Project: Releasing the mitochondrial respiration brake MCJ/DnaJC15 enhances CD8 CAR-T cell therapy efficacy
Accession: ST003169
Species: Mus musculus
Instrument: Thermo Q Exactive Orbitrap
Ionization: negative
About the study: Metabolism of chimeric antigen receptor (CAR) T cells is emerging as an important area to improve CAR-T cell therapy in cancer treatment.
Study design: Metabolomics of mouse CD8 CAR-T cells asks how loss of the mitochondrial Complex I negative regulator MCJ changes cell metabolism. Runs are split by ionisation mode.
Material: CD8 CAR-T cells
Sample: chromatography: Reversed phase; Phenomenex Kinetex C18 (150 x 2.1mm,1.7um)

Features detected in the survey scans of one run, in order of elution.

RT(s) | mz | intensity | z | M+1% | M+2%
136 | 66.010 | 9.4e4 | - | - | -
136 | 918.539 | 8.1e4 | - | - | -
136 | 82.041 | 7.2e4 | - | - | -
136 | 816.539 | 7.1e4 | - | - | -
136 | 666.415 | 6.8e4 | - | - | -
137 | 747.518 | 4.6e5 | 1 | 56 | -
137 | 808.550 | 2.0e5 | - | - | -
137 | 602.483 | 1.8e5 | - | - | -
137 | 645.532 | 1.7e5 | - | - | -
137 | 838.524 | 1.6e5 | - | - | -
137 | 161.046 | 1.3e5 | - | - | -
137 | 831.522 | 1.0e5 | - | - | -
137 | 778.559 | 9.8e4 | - | - | -
137 | 155.071 | 9.2e4 | - | - | -
137 | 413.174 | 8.5e4 | - | - | -
137 | 259.119 | 9.7e4 | - | - | -
137 | 520.305 | 9.3e4 | - | - | -
137 | 469.292 | 7.9e4 | - | - | -
137 | 749.534 | 5.3e5 | - | - | -
137 | 864.569 | 4.6e5 | 1 | 32 | -
137 | 357.228 | 3.7e5 | - | - | -
137 | 375.277 | 3.5e5 | - | - | -
137 | 426.188 | 3.4e5 | - | - | -
137 | 97.328 | 2.6e5 | - | - | -
137 | 383.280 | 1.8e5 | - | - | -
137 | 766.539 | 1.6e5 | - | - | -
137 | 307.205 | 1.4e5 | - | - | -
137 | 653.358 | 1.3e5 | - | - | -
137 | 349.215 | 1.2e5 | - | - | -
137 | 751.546 | 1.2e5 | - | - | -
137 | 687.579 | 9.8e4 | - | - | -
137 | 369.301 | 8.5e4 | - | - | -
137 | 828.576 | 8.1e4 | - | - | -
137 | 295.192 | 7.3e4 | - | - | -
137 | 487.268 | 6.9e4 | - | - | -
137 | 283.228 | 2.6e5 | - | - | -
137 | 339.254 | 1.9e5 | - | - | -
137 | 837.511 | 1.5e5 | - | - | -
137 | 516.391 | 1.0e5 | - | - | -
137 | 525.310 | 9.9e4 | - | - | -
137 | 794.532 | 6.9e4 | - | - | -
138 | 305.176 | 4.6e5 | - | - | -
138 | 445.239 | 3.3e5 | - | - | -
138 | 889.581 | 2.9e5 | 1 | 68 | -
138 | 377.197 | 1.8e5 | - | - | -
138 | 463.270 | 1.8e5 | - | - | -
138 | 412.171 | 1.6e5 | - | - | -
138 | 383.208 | 1.5e5 | - | - | -
138 | 466.310 | 1.2e5 | - | - | -
138 | 774.538 | 1.1e5 | - | - | -
138 | 700.529 | 1.1e5 | - | - | -
138 | 491.191 | 1.0e5 | - | - | -
138 | 375.268 | 9.5e4 | - | - | -
138 | 536.406 | 8.0e4 | - | - | -
138 | 917.539 | 1.1e5 | - | - | -
138 | 576.331 | 7.5e4 | - | - | -
138 | 807.501 | 1.4e5 | - | - | -
138 | 229.144 | 9.2e4 | - | - | -
138 | 225.222 | 8.6e4 | - | - | -
138 | 809.553 | 7.1e4 | - | - | -
138 | 314.242 | 2.2e5 | - | - | -
138 | 759.545 | 1.8e5 | - | - | -
138 | 724.529 | 1.5e5 | - | - | -
138 | 471.264 | 1.4e5 | - | - | -
138 | 465.226 | 1.2e5 | - | - | -
138 | 341.196 | 9.9e4 | - | - | -
138 | 151.040 | 9.4e4 | - | - | -
138 | 115.076 | 8.2e4 | - | - | -
138 | 608.357 | 6.5e4 | - | - | -
139 | 750.540 | 2.6e5 | - | - | -
139 | 475.292 | 1.9e5 | - | - | -
139 | 405.286 | 1.2e5 | - | - | -
139 | 277.145 | 9.3e4 | - | - | -
139 | 273.135 | 8.0e4 | - | - | -
139 | 73.030 | 7.1e4 | - | - | -
139 | 429.250 | 5.8e5 | 1 | 32 | -
139 | 451.247 | 1.2e5 | - | - | -
139 | 598.371 | 1.0e5 | - | - | -
139 | 615.360 | 8.8e4 | - | - | -
139 | 417.172 | 8.7e4 | - | - | -
139 | 459.351 | 8.7e4 | - | - | -
139 | 86.000 | 8.2e4 | - | - | -
139 | 99.045 | 8.1e4 | - | - | -
139 | 197.155 | 3.5e5 | - | - | -
139 | 248.582 | 3.0e5 | - | - | -
139 | 234.976 | 2.3e5 | - | - | -
139 | 600.511 | 1.4e5 | - | - | -
139 | 221.155 | 1.3e5 | - | - | -
139 | 240.059 | 1.0e5 | - | - | -
139 | 907.534 | 8.5e4 | - | - | -
139 | 839.528 | 7.7e4 | - | - | -
140 | 461.276 | 2.1e5 | - | - | -
140 | 160.038 | 1.1e5 | - | - | -
140 | 327.181 | 1.0e5 | - | - | -
140 | 761.534 | 9.1e4 | - | - | -
140 | 201.113 | 8.6e4 | - | - | -
140 | 503.359 | 8.2e4 | - | - | -
140 | 137.941 | 8.1e4 | - | - | -
140 | 145.051 | 8.6e4 | - | - | -
140 | 341.181 | 7.5e4 | - | - | -
140 | 213.113 | 6.7e4 | - | - | -
140 | 527.450 | 2.1e5 | - | - | -
140 | 412.171 | 1.5e5 | - | - | -
140 | 319.228 | 1.0e5 | - | - | -
140 | 223.098 | 9.7e4 | - | - | -
140 | 195.103 | 7.2e4 | - | - | -
140 | 182.989 | 7.0e4 | - | - | -
140 | 599.508 | 2.1e5 | - | - | -
140 | 915.543 | 1.1e5 | - | - | -
140 | 601.523 | 1.1e5 | - | - | -
140 | 259.119 | 9.6e4 | - | - | -
140 | 369.266 | 9.0e4 | - | - | -
140 | 237.099 | 7.1e4 | - | - | -
141 | 293.180 | 2.8e5 | - | - | -
141 | 427.182 | 2.0e5 | - | - | -
141 | 355.285 | 1.9e5 | - | - | -
141 | 371.280 | 1.3e5 | - | - | -
141 | 700.529 | 1.1e5 | - | - | -
141 | 393.313 | 1.1e5 | - | - | -
141 | 545.406 | 1.0e5 | - | - | -
141 | 161.046 | 9.4e4 | - | - | -
141 | 281.212 | 8.8e4 | - | - | -
141 | 285.207 | 8.7e4 | - | - | -
141 | 187.134 | 8.2e4 | - | - | -
141 | 127.948 | 7.9e4 | - | - | -
141 | 315.181 | 7.7e4 | - | - | -
141 | 379.244 | 1.7e5 | - | - | -
141 | 100.946 | 1.5e5 | - | - | -
141 | 345.168 | 1.1e5 | - | - | -
141 | 166.994 | 3.8e5 | - | - | -
141 | 461.312 | 3.7e5 | - | - | -
141 | 491.359 | 3.4e5 | 1 | 27 | -
141 | 293.212 | 2.0e5 | - | - | -
141 | 215.093 | 1.3e5 | - | - | -
141 | 603.448 | 1.3e5 | - | - | -
141 | 236.971 | 1.1e5 | - | - | -
141 | 105.960 | 1.0e5 | - | - | -
141 | 373.259 | 9.9e4 | - | - | -
141 | 219.103 | 9.4e4 | - | - | -
141 | 828.503 | 9.1e4 | - | - | -
141 | 299.150 | 9.1e4 | - | - | -
141 | 536.406 | 8.9e4 | - | - | -
141 | 820.511 | 8.6e4 | - | - | -
141 | 906.565 | 7.4e4 | - | - | -
141 | 437.268 | 1.6e5 | - | - | -
141 | 447.296 | 1.5e5 | - | - | -
141 | 455.268 | 1.1e5 | - | - | -
141 | 281.139 | 8.8e4 | - | - | -
142 | 561.438 | 1.7e5 | - | - | -
142 | 181.051 | 9.0e4 | - | - | -
142 | 659.547 | 6.5e4 | - | - | -
142 | 627.539 | 1.7e5 | - | - | -
142 | 411.234 | 1.4e5 | - | - | -
142 | 363.185 | 8.5e4 | - | - | -
142 | 347.262 | 6.9e4 | - | - | -
142 | 677.449 | 1.4e5 | 1 | 55 | -
142 | 333.220 | 1.1e5 | - | - | -
142 | 209.155 | 8.1e4 | - | - | -
142 | 701.540 | 3.2e5 | 1 | 45 | -
142 | 371.244 | 3.0e5 | 1 | 33 | -
142 | 361.278 | 1.9e5 | - | - | -
142 | 586.532 | 1.8e5 | - | - | -
142 | 389.287 | 1.8e5 | - | - | -
142 | 407.221 | 1.4e5 | - | - | -
142 | 563.248 | 1.3e5 | - | - | -
142 | 257.140 | 1.2e5 | - | - | -
142 | 575.417 | 1.1e5 | - | - | -
142 | 814.523 | 9.1e4 | - | - | -
142 | 442.266 | 9.1e4 | - | - | -
142 | 744.562 | 8.4e4 | - | - | -
142 | 145.087 | 7.4e4 | - | - | -
142 | 155.035 | 7.3e4 | - | - | -
142 | 451.325 | 7.0e4 | - | - | -
142 | 300.262 | 6.8e4 | - | - | -
142 | 149.010 | 6.4e4 | - | - | -
143 | 166.040 | 1.4e5 | - | - | -
143 | 423.074 | 1.2e5 | - | - | -
143 | 538.377 | 1.1e5 | - | - | -
143 | 653.358 | 9.6e4 | - | - | -
143 | 389.342 | 9.2e4 | - | - | -
143 | 425.071 | 7.3e4 | - | - | -
143 | 515.235 | 7.2e4 | - | - | -
143 | 446.242 | 6.5e4 | - | - | -
143 | 129.056 | 2.5e5 | - | - | -
143 | 344.175 | 2.4e5 | - | - | -
143 | 306.179 | 7.7e4 | - | - | -
143 | 269.249 | 6.3e4 | - | - | -
143 | 211.098 | 6.0e4 | - | - | -
143 | 285.244 | 2.5e5 | - | - | -
143 | 767.543 | 5.9e4 | - | - | -
143 | 143.108 | 5.8e4 | - | - | -
144 | 396.216 | 1.2e5 | - | - | -
144 | 173.118 | 9.9e4 | - | - | -
144 | 171.066 | 9.7e4 | - | - | -
144 | 277.145 | 9.2e4 | - | - | -
144 | 252.099 | 8.9e4 | - | - | -
144 | 305.176 | 4.5e5 | - | - | -
144 | 305.216 | 2.2e5 | - | - | -
144 | 360.239 | 2.0e5 | - | - | -
144 | 412.172 | 1.2e5 | - | - | -
